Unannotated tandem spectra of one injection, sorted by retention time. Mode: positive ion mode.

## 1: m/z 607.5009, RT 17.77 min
147.1157 : 5.7, 184.0235 : 12.8, 267.3051 : 4.7, 277.2825 : 6.7, 278.0491 : 7.4, 294.1630 : 14.7, 328.3638 : 5.8, 461.6623 : 9.3, 464.1977 : 6.1, 547.4653 : 7.0, 571.6048 : 27.4, 575.6126 : 5.0, 589.4368 : 100.0, 590.4136 : 27.9

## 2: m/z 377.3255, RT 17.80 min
108.0090 : 20.5, 125.0673 : 28.6, 135.1166 : 26.0, 135.9666 : 34.3, 154.9877 : 30.6, 171.1174 : 28.6, 172.1577 : 53.5, 173.0664 : 64.6, 174.0600 : 42.4, 188.0192 : 83.0, 189.0840 : 100.0, 190.0712 : 68.0, 195.0944 : 41.0, 359.2364 : 96.7

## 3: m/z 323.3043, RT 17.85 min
180.9788 : 3.2, 211.9956 : 8.6, 221.2787 : 4.4, 224.2055 : 4.1, 263.1559 : 12.1, 264.8614 : 5.8, 268.0484 : 73.5, 269.2233 : 4.1, 271.3190 : 14.9, 289.1011 : 3.4, 292.0997 : 7.2, 306.2610 : 49.8, 307.1216 : 100.0

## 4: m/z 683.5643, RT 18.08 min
171.9937 : 39.3, 198.1656 : 44.8, 202.1126 : 22.8, 228.1149 : 23.5, 230.1530 : 33.3, 256.1218 : 63.7, 269.1168 : 23.7, 280.1954 : 97.9, 294.1818 : 88.5, 296.2053 : 26.2, 354.2733 : 56.0, 386.2815 : 32.9, 607.5342 : 83.0, 625.4259 : 100.0

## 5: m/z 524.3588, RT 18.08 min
104.1067 : 4.7, 184.0727 : 100.0, 185.0763 : 35.1, 186.0770 : 24.9

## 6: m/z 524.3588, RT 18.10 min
183.9829 : 65.5, 184.9890 : 30.0, 186.0346 : 20.4, 504.4706 : 3.4, 506.3399 : 100.0

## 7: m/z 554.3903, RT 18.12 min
413.3086 : 75.3, 496.3583 : 100.0, 509.3985 : 7.7, 536.3409 : 13.7, 537.4874 : 4.7

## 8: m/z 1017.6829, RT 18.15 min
104.1068 : 18.7, 184.0728 : 100.0, 478.3278 : 4.4, 496.3384 : 23.1, 522.3542 : 5.5

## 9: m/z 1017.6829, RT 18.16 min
478.3474 : 17.2, 496.3365 : 93.6, 504.3336 : 13.6, 510.4457 : 8.4, 522.3710 : 100.0, 536.3457 : 6.0, 625.4707 : 43.6, 679.4230 : 6.7

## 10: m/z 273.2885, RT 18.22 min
115.0305 : 20.4, 196.1113 : 100.0, 199.1458 : 22.1, 255.1738 : 65.5, 269.2790 : 21.5

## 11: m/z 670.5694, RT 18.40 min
172.2233 : 45.7, 255.3152 : 36.0, 278.3130 : 48.1, 314.0415 : 36.2, 440.3954 : 26.4, 518.3648 : 28.0, 529.4825 : 59.1, 554.3748 : 30.6, 607.4025 : 26.5, 610.2513 : 46.6, 612.5129 : 40.2, 625.2564 : 88.9, 652.4806 : 100.0, 653.3314 : 82.9

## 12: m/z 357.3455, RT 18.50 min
114.9763 : 13.6, 227.2316 : 10.5, 231.1072 : 11.9, 245.1914 : 57.2, 247.2126 : 15.6, 280.2893 : 100.0, 285.2620 : 8.5, 287.0458 : 9.3, 292.2744 : 12.2, 296.0321 : 8.5, 312.2511 : 44.7, 321.3264 : 9.2, 339.2124 : 78.4, 340.1239 : 38.8

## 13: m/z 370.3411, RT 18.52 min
106.0863 : 4.3, 116.9675 : 48.6, 120.1013 : 3.0, 128.9530 : 5.5, 195.0352 : 100.0, 268.9482 : 6.6, 328.0806 : 10.8

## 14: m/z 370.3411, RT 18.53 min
227.1570 : 30.9, 278.3087 : 10.6, 282.1251 : 10.2, 284.8965 : 7.3, 307.2462 : 19.4, 312.2002 : 13.2, 314.1118 : 10.7, 324.2861 : 13.0, 325.2680 : 96.0, 328.1529 : 32.1, 329.0744 : 13.6, 334.1981 : 8.9, 352.2459 : 62.8, 353.2275 : 100.0

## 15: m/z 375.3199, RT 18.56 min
125.0525 : 11.7, 135.1082 : 11.5, 142.1329 : 14.6, 155.1193 : 18.7, 171.1294 : 11.6, 172.2180 : 34.9, 173.1931 : 10.3, 188.0706 : 40.2, 216.1206 : 22.1, 217.1949 : 5.4, 319.1956 : 100.0, 320.1725 : 9.7, 357.2867 : 8.4, 357.9673 : 8.7

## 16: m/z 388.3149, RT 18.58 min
163.0494 : 8.3, 164.1732 : 5.8, 201.2509 : 8.4, 229.1501 : 10.0, 256.8416 : 7.4, 274.1868 : 7.0, 278.0923 : 8.1, 280.2937 : 4.6, 309.1597 : 4.8, 325.2626 : 19.4, 328.3773 : 6.4, 343.1596 : 100.0, 370.4236 : 22.1, 371.2411 : 67.2

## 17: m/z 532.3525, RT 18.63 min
319.1082 : 5.3, 375.1703 : 100.0, 431.2329 : 59.6, 487.2954 : 16.6

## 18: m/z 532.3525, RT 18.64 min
431.1895 : 23.6, 487.2698 : 100.0

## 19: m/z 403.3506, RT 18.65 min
96.0042 : 5.6, 117.0694 : 42.2, 175.8212 : 7.7, 179.0231 : 6.0, 199.9933 : 7.7, 265.7226 : 5.9, 267.9500 : 5.9, 268.2979 : 14.9, 283.2621 : 26.6, 284.2654 : 100.0, 315.8876 : 5.9, 332.0879 : 5.5, 340.8435 : 7.6, 347.1362 : 9.4

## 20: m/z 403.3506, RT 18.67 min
259.2879 : 9.8, 283.3012 : 51.8, 284.2139 : 87.2, 325.3072 : 12.6, 329.1437 : 90.9, 340.2868 : 17.0, 343.1821 : 23.6, 347.1278 : 13.5, 357.2309 : 19.8, 358.3401 : 54.1, 367.4542 : 11.8, 375.4317 : 12.5, 385.3304 : 100.0, 386.3778 : 43.4

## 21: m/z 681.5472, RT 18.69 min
210.1257 : 8.5, 285.1609 : 6.8, 292.1883 : 28.2, 294.2009 : 7.1, 296.1497 : 7.1, 310.1905 : 13.4, 605.4598 : 10.3, 622.4515 : 3.8, 623.5303 : 100.0

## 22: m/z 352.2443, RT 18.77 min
125.9741 : 5.3, 164.0909 : 5.7, 165.0560 : 15.5, 188.1750 : 6.8, 193.1225 : 9.5, 194.0214 : 25.8, 267.0982 : 8.6, 277.3039 : 4.7, 278.2606 : 14.1, 306.2766 : 8.1, 310.2692 : 18.7, 317.3737 : 3.8, 334.2668 : 91.7, 335.3246 : 100.0

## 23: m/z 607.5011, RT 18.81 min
184.0418 : 14.1, 265.1956 : 16.2, 294.2557 : 16.6, 466.3665 : 9.0, 477.5259 : 7.9, 489.7303 : 8.0, 525.3754 : 6.4, 547.0400 : 7.3, 563.4933 : 7.8, 565.3026 : 5.9, 571.3793 : 16.8, 572.4878 : 7.6, 589.4076 : 100.0, 590.5497 : 33.5

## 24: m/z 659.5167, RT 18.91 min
354.1861 : 15.0, 457.3850 : 10.4, 459.3520 : 24.3, 524.3525 : 16.4, 559.3237 : 12.8, 572.5527 : 12.2, 574.4106 : 59.9, 588.4458 : 8.8, 598.3280 : 39.8, 599.3873 : 15.7, 615.1669 : 13.9, 641.6812 : 47.2, 642.4940 : 100.0, 650.1488 : 11.7

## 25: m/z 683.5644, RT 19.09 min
172.0453 : 16.9, 198.0745 : 32.3, 210.1070 : 19.0, 228.0564 : 18.1, 256.0977 : 21.9, 269.1325 : 15.5, 280.1783 : 46.5, 286.1052 : 18.3, 294.1588 : 71.3, 296.2057 : 18.2, 354.2642 : 30.5, 607.5071 : 28.4, 624.3911 : 18.1, 625.4817 : 100.0

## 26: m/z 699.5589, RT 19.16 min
256.1868 : 19.1, 292.1809 : 19.4, 326.2565 : 13.3, 362.3171 : 21.6, 544.4014 : 14.0, 601.4789 : 87.4, 623.3953 : 75.3, 641.4731 : 100.0, 643.2719 : 16.6, 654.2377 : 13.0, 655.4734 : 11.0, 667.4638 : 25.4, 681.6140 : 23.8, 682.3936 : 14.7

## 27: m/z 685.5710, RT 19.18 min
281.2628 : 24.2, 294.1317 : 18.1, 295.1929 : 20.0, 296.2555 : 20.6, 298.1458 : 13.9, 341.0718 : 22.9, 355.1745 : 24.0, 356.1611 : 15.1, 429.0938 : 60.4, 430.0420 : 100.0, 545.4265 : 22.9, 609.5717 : 27.3, 627.5219 : 67.8, 667.5417 : 21.3

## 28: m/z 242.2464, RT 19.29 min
101.9797 : 6.1, 128.1717 : 12.6, 144.9563 : 3.7, 169.0179 : 5.8, 178.0849 : 10.2, 182.0922 : 19.5, 192.1562 : 4.8, 196.0288 : 6.1, 206.1947 : 18.9, 224.1686 : 61.3, 225.1044 : 100.0, 225.7513 : 5.3

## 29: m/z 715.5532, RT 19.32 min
172.0982 : 4.7, 209.0629 : 10.5, 226.1262 : 6.0, 256.1275 : 5.1, 362.3292 : 12.1, 378.2112 : 22.7, 465.1618 : 4.8, 545.3789 : 6.8, 630.3970 : 16.5, 655.4165 : 6.3, 656.6566 : 8.0, 657.5599 : 100.0, 697.5490 : 11.7, 698.3363 : 29.8

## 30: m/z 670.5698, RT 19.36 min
184.1007 : 23.5, 220.0565 : 20.2, 277.3218 : 16.3, 419.1092 : 16.2, 420.2016 : 18.3, 485.5381 : 18.8, 532.5528 : 25.0, 572.4788 : 20.7, 586.1495 : 19.4, 625.7809 : 29.8, 652.6177 : 100.0, 653.5928 : 42.8, 661.1151 : 20.2, 668.0248 : 16.5

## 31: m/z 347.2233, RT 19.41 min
142.0729 : 3.5, 144.0785 : 4.9, 170.0200 : 10.7, 205.9774 : 36.6, 208.1689 : 3.7, 264.0846 : 48.9, 330.1815 : 100.0

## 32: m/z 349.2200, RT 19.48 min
144.1165 : 3.1, 170.0314 : 10.1, 206.0659 : 4.4, 207.0403 : 4.1, 207.9800 : 35.3, 265.1086 : 6.9, 266.0800 : 44.8, 331.1868 : 24.0, 332.1496 : 100.0

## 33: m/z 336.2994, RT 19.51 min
109.1059 : 5.7, 152.0264 : 4.5, 206.1136 : 9.0, 226.0974 : 8.3, 251.1545 : 4.2, 280.2706 : 5.0, 291.1398 : 18.2, 293.2057 : 28.5, 294.1089 : 9.8, 295.0823 : 11.4, 301.2992 : 55.6, 308.2341 : 4.8, 318.2758 : 64.4, 319.3879 : 100.0

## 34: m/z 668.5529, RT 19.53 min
308.8897 : 23.0, 309.9261 : 14.3, 383.3802 : 22.4, 419.0872 : 100.0, 466.3335 : 47.4, 506.2286 : 29.3, 548.2351 : 24.1, 570.5525 : 15.3, 586.3867 : 12.6, 587.1381 : 17.6, 588.4859 : 21.8, 607.4307 : 18.4, 630.1948 : 15.2, 650.4253 : 19.2

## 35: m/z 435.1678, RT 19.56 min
171.0803 : 6.8, 172.1757 : 4.9, 183.0487 : 9.1, 210.9396 : 3.8, 228.9412 : 100.0, 320.9562 : 20.3, 322.9323 : 69.4, 323.8613 : 4.7, 324.8328 : 25.4, 379.0131 : 75.5, 399.3825 : 9.6, 400.3713 : 9.6, 417.3152 : 47.1, 418.3380 : 17.2

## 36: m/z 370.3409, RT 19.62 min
106.0860 : 4.4, 116.9675 : 30.1, 195.0354 : 100.0, 251.8472 : 3.2, 268.9495 : 8.8, 269.9688 : 3.3, 310.9974 : 5.7, 328.0804 : 19.5

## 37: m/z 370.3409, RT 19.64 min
281.7500 : 46.9, 293.2524 : 13.4, 307.1485 : 12.4, 308.3253 : 14.8, 310.1461 : 38.7, 314.1678 : 13.3, 323.3409 : 12.4, 325.2267 : 100.0, 327.1078 : 15.1, 328.2250 : 36.1, 329.1578 : 69.8, 342.2787 : 9.2, 352.3660 : 71.7, 353.3458 : 54.7

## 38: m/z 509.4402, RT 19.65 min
230.1841 : 63.3, 309.2595 : 9.5, 338.3279 : 9.5, 350.2234 : 11.2, 411.2623 : 17.7, 421.3837 : 17.3, 422.2786 : 100.0, 433.3524 : 17.2, 446.2049 : 14.6, 449.3352 : 20.1, 453.2105 : 36.6, 463.3865 : 10.2, 464.3041 : 18.4, 491.3355 : 91.7

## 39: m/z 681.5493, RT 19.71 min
184.0312 : 45.2, 219.2337 : 29.2, 279.2569 : 19.9, 294.3283 : 40.8, 370.9474 : 25.8, 431.0624 : 52.4, 465.1741 : 30.2, 494.3890 : 59.4, 505.4338 : 45.2, 552.7899 : 44.7, 596.3947 : 31.1, 623.4150 : 95.9, 664.4680 : 100.0, 672.1423 : 76.6

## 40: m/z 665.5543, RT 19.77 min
116.0524 : 5.1, 150.0886 : 11.6, 164.9200 : 100.0, 165.1123 : 4.0, 180.0989 : 18.8, 186.9118 : 9.1, 194.1144 : 63.1, 220.1305 : 4.0, 223.1170 : 19.9, 224.1247 : 11.0, 270.2415 : 5.2, 296.1447 : 4.6, 350.2288 : 5.9, 352.2457 : 8.9

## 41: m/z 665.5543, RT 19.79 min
295.2882 : 16.5, 313.1680 : 19.7, 415.1287 : 43.7, 459.5446 : 19.7, 527.2957 : 15.8, 553.3930 : 15.9, 593.9735 : 17.6, 605.1699 : 100.0, 606.4732 : 21.7, 608.5204 : 33.6, 609.2769 : 16.9, 635.3622 : 29.0, 647.3218 : 34.8, 651.3864 : 25.7

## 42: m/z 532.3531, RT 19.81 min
391.4244 : 5.5, 431.2041 : 26.2, 473.3476 : 5.5, 487.2596 : 100.0, 514.2807 : 15.3

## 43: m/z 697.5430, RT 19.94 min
288.1339 : 3.1, 336.2664 : 4.0, 344.8578 : 4.1, 469.1832 : 3.1, 577.6018 : 11.1, 599.5522 : 100.0, 600.5126 : 3.1, 612.3129 : 4.4, 634.1207 : 4.2, 639.4078 : 5.9, 641.2477 : 6.1, 653.4973 : 4.9, 679.4556 : 10.4

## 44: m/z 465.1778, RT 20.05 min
212.9879 : 25.4, 258.9492 : 100.0, 409.0706 : 37.3, 446.3424 : 3.2, 447.2828 : 5.6, 448.3778 : 4.1

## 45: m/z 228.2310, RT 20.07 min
86.0237 : 11.6, 87.9948 : 7.2, 99.0263 : 11.7, 116.0735 : 11.9, 127.1571 : 10.1, 128.0439 : 16.1, 152.1475 : 7.8, 165.0466 : 7.3, 168.0568 : 29.3, 170.0998 : 29.3, 171.9556 : 29.0, 192.0750 : 9.5, 193.1089 : 28.3, 211.0938 : 100.0

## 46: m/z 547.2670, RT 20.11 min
164.9140 : 11.8, 220.9265 : 38.3, 339.2609 : 11.1, 340.4125 : 11.6, 459.2869 : 9.6, 485.1600 : 10.1, 487.2845 : 21.2, 491.2977 : 100.0, 502.2997 : 31.4, 528.5669 : 22.9, 529.4175 : 79.9, 530.4733 : 62.0, 538.0455 : 10.9, 539.0328 : 15.4

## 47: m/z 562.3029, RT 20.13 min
390.3338 : 5.7, 421.4265 : 7.5, 433.0567 : 92.7, 477.1635 : 16.3, 489.2274 : 5.9, 502.2094 : 9.9, 504.3722 : 20.1, 505.2072 : 9.8, 506.1875 : 100.0, 517.3798 : 8.0, 527.3163 : 6.7, 543.4257 : 13.4, 544.3728 : 25.8, 545.2783 : 8.5

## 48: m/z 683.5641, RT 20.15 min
172.0179 : 13.0, 194.9512 : 14.1, 210.0102 : 13.0, 276.1915 : 11.4, 277.1384 : 9.6, 294.1712 : 61.1, 296.2283 : 11.7, 316.2198 : 15.8, 354.3288 : 10.5, 386.3326 : 9.4, 607.5341 : 12.2, 624.4034 : 6.1, 625.5024 : 100.0, 665.3704 : 6.6

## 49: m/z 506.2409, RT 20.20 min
198.9403 : 23.1, 240.1168 : 34.4, 333.1195 : 30.0, 341.1080 : 20.4, 406.2727 : 42.2, 420.9308 : 35.1, 423.4656 : 35.3, 434.1995 : 31.3, 445.7923 : 29.2, 460.5342 : 34.8, 462.0686 : 22.2, 464.7521 : 25.7, 484.0858 : 26.3, 488.3011 : 100.0

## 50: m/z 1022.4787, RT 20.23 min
653.4111 : 9.4, 655.5393 : 9.9, 824.0551 : 10.3, 902.6111 : 23.8, 903.4465 : 10.7, 917.4070 : 9.3, 918.4774 : 14.3, 935.4567 : 100.0, 936.7838 : 45.0, 937.6545 : 23.4, 961.5670 : 15.6, 964.5322 : 14.0, 1003.9198 : 23.6, 1004.7947 : 15.3

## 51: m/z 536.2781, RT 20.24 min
149.0443 : 21.8, 184.0726 : 24.9, 281.0503 : 24.5, 299.0607 : 30.9, 322.0307 : 6.5, 323.0321 : 5.7, 344.9754 : 8.1, 377.0898 : 8.5, 378.0934 : 23.7, 379.0954 : 35.7, 415.0352 : 10.8, 433.1517 : 6.0, 434.1560 : 42.6, 435.1582 : 100.0

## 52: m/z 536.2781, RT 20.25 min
281.0458 : 6.6, 433.1664 : 6.0, 434.1641 : 33.9, 435.1417 : 100.0, 479.2477 : 3.2, 480.2247 : 9.9, 490.1759 : 4.0, 491.1742 : 10.3, 495.2407 : 3.8, 503.1754 : 11.1, 518.5610 : 8.2, 519.2072 : 26.5

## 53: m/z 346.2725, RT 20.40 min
149.0552 : 55.7, 161.8647 : 43.2, 165.0620 : 73.1, 171.0281 : 54.5, 174.0720 : 45.5, 179.2153 : 89.7, 193.0966 : 67.5, 232.9952 : 55.4, 256.1850 : 54.7, 271.0942 : 54.7, 285.2090 : 100.0, 314.2534 : 59.0, 318.0458 : 77.1, 329.2696 : 82.7

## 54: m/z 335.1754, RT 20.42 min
96.0610 : 13.9, 193.0330 : 31.8, 207.1747 : 16.4, 213.2276 : 10.2, 223.0500 : 37.7, 247.2866 : 8.4, 251.1579 : 28.7, 271.2935 : 14.4, 277.1831 : 24.6, 279.1247 : 61.1, 292.2598 : 35.0, 305.2366 : 7.2, 317.2497 : 100.0, 318.1176 : 50.2

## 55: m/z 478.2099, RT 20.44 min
127.0657 : 8.6, 155.0139 : 12.8, 193.0791 : 16.3, 273.1329 : 9.4, 278.0850 : 11.6, 341.2958 : 93.0, 342.3181 : 63.8, 390.1785 : 11.1, 391.3041 : 15.9, 433.2393 : 100.0, 434.3367 : 9.5, 459.5409 : 20.9, 460.3563 : 29.3, 461.2385 : 35.7

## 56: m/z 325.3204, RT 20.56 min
163.0536 : 3.3, 217.2298 : 10.8, 237.0868 : 6.5, 253.1531 : 100.0, 265.1830 : 7.8, 269.0817 : 4.6, 271.3415 : 5.7, 279.2548 : 6.1, 280.2501 : 10.0, 289.2398 : 9.2, 293.2779 : 3.9, 297.2305 : 6.3, 307.2532 : 66.8, 308.2568 : 6.3

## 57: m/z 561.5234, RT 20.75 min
245.2130 : 4.0, 246.1861 : 7.8, 263.2729 : 9.9, 264.1963 : 14.7, 265.2409 : 5.6, 280.2139 : 57.2, 281.2115 : 100.0, 282.2711 : 52.4, 544.4087 : 4.2

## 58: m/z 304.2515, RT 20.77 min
147.0291 : 3.3, 149.1136 : 8.9, 163.1849 : 4.2, 189.1280 : 7.8, 191.0942 : 7.9, 203.2106 : 10.0, 243.1813 : 3.7, 245.2398 : 6.0, 259.2773 : 3.3, 269.1445 : 15.5, 286.2862 : 15.3, 287.2474 : 100.0

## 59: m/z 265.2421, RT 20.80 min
82.0748 : 3.8, 110.1406 : 6.0, 111.1083 : 6.8, 113.1119 : 5.2, 127.1185 : 4.4, 136.0686 : 17.2, 151.0513 : 7.4, 165.1040 : 6.0, 167.1785 : 9.4, 176.0993 : 10.8, 177.1313 : 7.7, 179.0845 : 4.3, 208.1510 : 3.8, 247.1828 : 100.0

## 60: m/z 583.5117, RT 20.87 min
219.1841 : 10.0, 287.3247 : 12.4, 304.2187 : 35.0, 341.3118 : 17.4, 442.3793 : 22.1, 443.3180 : 27.1, 444.0955 : 12.9, 473.1364 : 19.7, 485.3886 : 10.1, 498.2860 : 10.4, 523.2906 : 16.7, 565.3358 : 100.0, 566.3960 : 12.0, 567.6699 : 11.0

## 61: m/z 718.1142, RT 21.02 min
390.2991 : 5.9, 467.8938 : 6.0, 482.2331 : 8.4, 578.5387 : 6.8, 620.4902 : 8.0, 629.3563 : 8.4, 630.4420 : 6.2, 657.6873 : 10.1, 658.6284 : 8.2, 661.8649 : 10.1, 682.4667 : 17.8, 699.5715 : 27.2, 700.5216 : 100.0, 709.1897 : 6.6

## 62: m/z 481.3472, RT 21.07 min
167.9267 : 12.9, 409.3931 : 8.5, 410.1739 : 3.1, 421.1934 : 100.0, 464.2647 : 6.8

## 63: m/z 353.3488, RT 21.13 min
163.1243 : 26.7, 172.1684 : 9.6, 211.2050 : 7.9, 250.2551 : 10.4, 263.1582 : 14.4, 279.1093 : 11.6, 281.2665 : 54.2, 307.1992 : 8.4, 318.2661 : 10.9, 325.3748 : 6.4, 335.3717 : 82.3, 336.2806 : 100.0, 337.2931 : 10.4, 343.8636 : 11.7

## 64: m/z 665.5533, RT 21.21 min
276.1771 : 17.8, 282.1693 : 32.7, 294.1754 : 33.7, 296.1310 : 34.7, 310.2465 : 18.7, 352.2598 : 25.1, 353.1919 : 17.6, 571.6447 : 14.9, 589.6038 : 25.6, 607.4745 : 100.0, 608.4615 : 15.0, 609.4284 : 29.7, 647.4742 : 16.2, 657.0108 : 22.4

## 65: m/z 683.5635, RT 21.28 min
172.0584 : 5.3, 256.2405 : 5.0, 260.2387 : 4.5, 280.2650 : 7.5, 294.2713 : 19.0, 296.3463 : 6.1, 498.3040 : 4.8, 563.6892 : 5.1, 585.6335 : 7.6, 596.4243 : 5.6, 607.5178 : 11.5, 625.4958 : 100.0, 638.2421 : 4.9, 665.4731 : 9.8

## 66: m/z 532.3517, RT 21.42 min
128.9528 : 3.6, 319.1079 : 15.4, 375.1703 : 100.0, 431.2331 : 22.9

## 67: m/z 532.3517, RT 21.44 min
357.2948 : 3.6, 371.2413 : 4.2, 385.2270 : 3.4, 391.3224 : 7.7, 431.3268 : 21.1, 469.4521 : 11.0, 487.3000 : 100.0

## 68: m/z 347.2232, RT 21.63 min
142.1878 : 3.2, 170.0753 : 10.3, 206.0226 : 35.7, 208.2419 : 3.8, 264.1335 : 47.4, 330.1577 : 100.0, 331.2272 : 3.3

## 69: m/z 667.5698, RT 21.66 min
109.1009 : 31.0, 128.9539 : 38.2, 184.0729 : 80.0, 212.1633 : 41.9, 244.0743 : 32.6, 247.1000 : 31.7, 279.2326 : 39.4, 340.8814 : 100.0, 363.8919 : 34.3, 384.3768 : 46.6, 404.0269 : 33.0, 426.3104 : 30.6, 472.4375 : 48.4, 561.1409 : 30.9

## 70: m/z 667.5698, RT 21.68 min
212.1432 : 47.6, 256.1391 : 38.6, 279.0464 : 52.8, 280.2234 : 51.0, 294.2163 : 41.2, 296.1773 : 82.8, 341.2234 : 36.1, 429.4593 : 32.4, 517.4391 : 36.6, 591.6912 : 66.4, 607.5064 : 31.7, 609.5569 : 72.5, 631.5373 : 34.8, 649.4318 : 100.0

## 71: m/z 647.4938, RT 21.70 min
220.1222 : 47.5, 223.0516 : 51.4, 318.2614 : 69.7, 320.2879 : 62.8, 332.1892 : 29.7, 334.3022 : 94.3, 336.3004 : 21.9, 350.1573 : 100.0, 476.4679 : 23.7, 519.4341 : 44.6, 547.4937 : 21.7, 589.4482 : 24.1, 615.6370 : 20.3, 629.5244 : 36.1

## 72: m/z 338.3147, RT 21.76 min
163.1984 : 4.4, 193.0945 : 8.5, 226.1740 : 4.9, 227.8991 : 3.8, 238.1762 : 5.3, 249.2615 : 6.2, 264.2013 : 10.1, 275.2938 : 22.5, 278.1952 : 8.0, 285.2516 : 6.5, 293.2557 : 10.3, 296.3041 : 6.5, 303.2717 : 31.1, 321.2306 : 100.0

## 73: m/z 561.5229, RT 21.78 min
245.2639 : 6.4, 246.2958 : 6.8, 253.2326 : 6.4, 264.2417 : 13.0, 265.2828 : 11.1, 280.2128 : 59.6, 281.2072 : 100.0, 282.2633 : 45.7, 445.3417 : 5.7, 473.2746 : 5.1, 516.4998 : 7.3, 517.3729 : 4.8, 543.3745 : 18.6, 544.5178 : 17.3

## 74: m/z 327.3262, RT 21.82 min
174.9818 : 6.8, 191.1868 : 7.4, 217.8265 : 11.3, 223.1790 : 8.0, 250.9886 : 52.6, 251.9725 : 18.8, 253.0405 : 9.9, 263.3243 : 27.8, 264.0375 : 10.8, 282.2878 : 35.7, 285.2448 : 7.9, 292.3257 : 46.6, 309.2163 : 29.6, 310.2194 : 100.0

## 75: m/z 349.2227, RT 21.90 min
144.1237 : 3.2, 170.0901 : 11.7, 206.0890 : 5.8, 207.0352 : 6.9, 208.0659 : 28.6, 264.2236 : 4.6, 265.1401 : 11.3, 266.1381 : 42.7, 331.2289 : 29.2, 332.1999 : 100.0

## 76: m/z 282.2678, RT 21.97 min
165.1748 : 3.4, 184.2263 : 3.3, 246.2126 : 4.7, 247.1981 : 51.9, 264.2127 : 12.4, 265.2132 : 100.0

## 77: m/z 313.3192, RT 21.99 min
105.1240 : 11.1, 129.0635 : 40.0, 171.0886 : 11.0, 183.1249 : 33.2, 201.1389 : 31.1, 205.0359 : 46.8, 208.9814 : 16.2, 211.1187 : 26.3, 239.2433 : 37.4, 241.2747 : 17.4, 253.2233 : 40.4, 267.2340 : 31.5, 271.1530 : 28.5, 295.2533 : 100.0

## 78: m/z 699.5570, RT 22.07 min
184.0086 : 6.6, 210.2487 : 5.3, 296.0641 : 7.1, 346.2336 : 7.4, 373.2708 : 10.1, 558.5269 : 8.6, 579.5359 : 13.3, 601.4942 : 50.3, 612.3018 : 5.8, 636.5164 : 5.9, 641.4983 : 75.7, 654.3703 : 100.0, 681.4520 : 16.1, 682.2818 : 10.3

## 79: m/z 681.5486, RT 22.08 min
121.8502 : 3.5, 162.8170 : 3.7, 196.0816 : 3.9, 225.7380 : 4.0, 373.3059 : 3.5, 434.8452 : 3.0, 434.8787 : 3.0, 525.1816 : 8.8, 565.7974 : 4.3, 581.2397 : 100.0, 595.2933 : 8.4, 607.5303 : 3.7, 637.3027 : 86.8, 639.3566 : 3.7

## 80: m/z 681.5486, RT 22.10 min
182.2346 : 25.3, 342.3780 : 51.6, 355.0980 : 34.8, 368.1770 : 24.0, 417.0125 : 27.1, 511.2069 : 43.7, 551.1164 : 71.0, 560.3506 : 36.9, 583.6234 : 66.9, 584.5754 : 62.8, 597.4167 : 38.9, 624.5875 : 25.8, 637.3229 : 100.0, 663.3919 : 66.8

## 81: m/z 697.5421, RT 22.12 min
280.2540 : 3.6, 294.2518 : 5.4, 296.2680 : 5.2, 354.3309 : 3.7, 577.4810 : 13.5, 599.5034 : 62.7, 607.5231 : 4.5, 637.3194 : 100.0, 638.3824 : 9.6, 639.4908 : 36.7, 652.1619 : 3.6, 665.5363 : 5.2, 679.5975 : 6.1, 680.3130 : 5.6

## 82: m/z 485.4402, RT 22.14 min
176.9918 : 16.0, 195.0001 : 4.9, 429.1522 : 4.5, 443.2517 : 100.0

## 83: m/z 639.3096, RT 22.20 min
337.0227 : 5.4, 338.0261 : 5.9, 339.0276 : 4.0, 393.0849 : 6.3, 394.0882 : 11.2, 395.0905 : 9.7, 470.1198 : 3.7, 471.1228 : 4.5, 526.1822 : 18.9, 527.1849 : 40.6, 582.2444 : 21.8, 583.2474 : 100.0, 639.3098 : 10.5

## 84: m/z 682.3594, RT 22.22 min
393.0833 : 3.1, 525.1709 : 8.1, 526.1811 : 16.6, 581.2395 : 22.9, 582.2449 : 100.0, 638.3071 : 58.0

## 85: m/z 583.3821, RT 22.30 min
147.1165 : 4.6, 148.1195 : 3.2, 239.0466 : 3.8, 240.0494 : 3.2, 337.0227 : 14.1, 338.0261 : 17.4, 339.0273 : 15.4, 393.0851 : 12.3, 394.0883 : 28.5, 395.0906 : 28.0, 470.1200 : 10.4, 471.1223 : 19.3, 526.1823 : 26.7, 527.1851 : 100.0

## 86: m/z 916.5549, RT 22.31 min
263.2370 : 3.1, 393.0824 : 7.2, 469.1055 : 4.3, 525.1805 : 26.6, 581.2402 : 100.0, 637.3042 : 28.0

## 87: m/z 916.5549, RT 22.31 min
612.6073 : 9.9, 637.3407 : 100.0, 660.4877 : 17.3, 800.8005 : 16.6

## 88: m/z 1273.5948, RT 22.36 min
525.1466 : 14.0, 581.2502 : 44.4, 637.2964 : 100.0

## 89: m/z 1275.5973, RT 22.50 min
414.0211 : 3.0, 469.3019 : 8.1, 525.2246 : 10.7, 526.1595 : 20.8, 527.3397 : 5.9, 581.2650 : 19.8, 582.2443 : 28.9, 583.1492 : 8.1, 637.3802 : 43.8, 638.4081 : 100.0, 639.5073 : 64.6

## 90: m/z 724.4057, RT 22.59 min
378.4048 : 30.3, 411.2438 : 19.8, 433.4363 : 21.0, 444.2575 : 32.6, 518.2377 : 20.4, 542.5869 : 22.2, 605.8873 : 19.4, 626.5676 : 99.0, 627.5309 : 100.0, 637.4766 : 28.4, 643.5375 : 26.2, 695.2916 : 24.6, 706.2241 : 32.2, 707.4767 : 25.7

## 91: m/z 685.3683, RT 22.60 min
342.0189 : 4.9, 355.0650 : 4.9, 356.0756 : 3.9, 359.0273 : 11.2, 360.0287 : 7.8, 395.0895 : 4.3, 525.1611 : 5.7, 527.1815 : 14.5, 528.1877 : 19.0, 582.2528 : 7.7, 583.2479 : 47.1, 584.2498 : 100.0, 639.3122 : 5.7, 640.3113 : 39.6

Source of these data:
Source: Mus musculus
Instrument: LTQ Orbitrap Velos
Run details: strain: C57BL/6J; extract: MPLEx chloroform/methanol, lipid phase; method: LC-MS/MS lipidomics, positive mode, C18 150 mm; material: brain cortex; treatment: mock (PBS); time: 4 days
Title: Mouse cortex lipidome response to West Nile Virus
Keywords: omics, lipidomics, WNV
Accession: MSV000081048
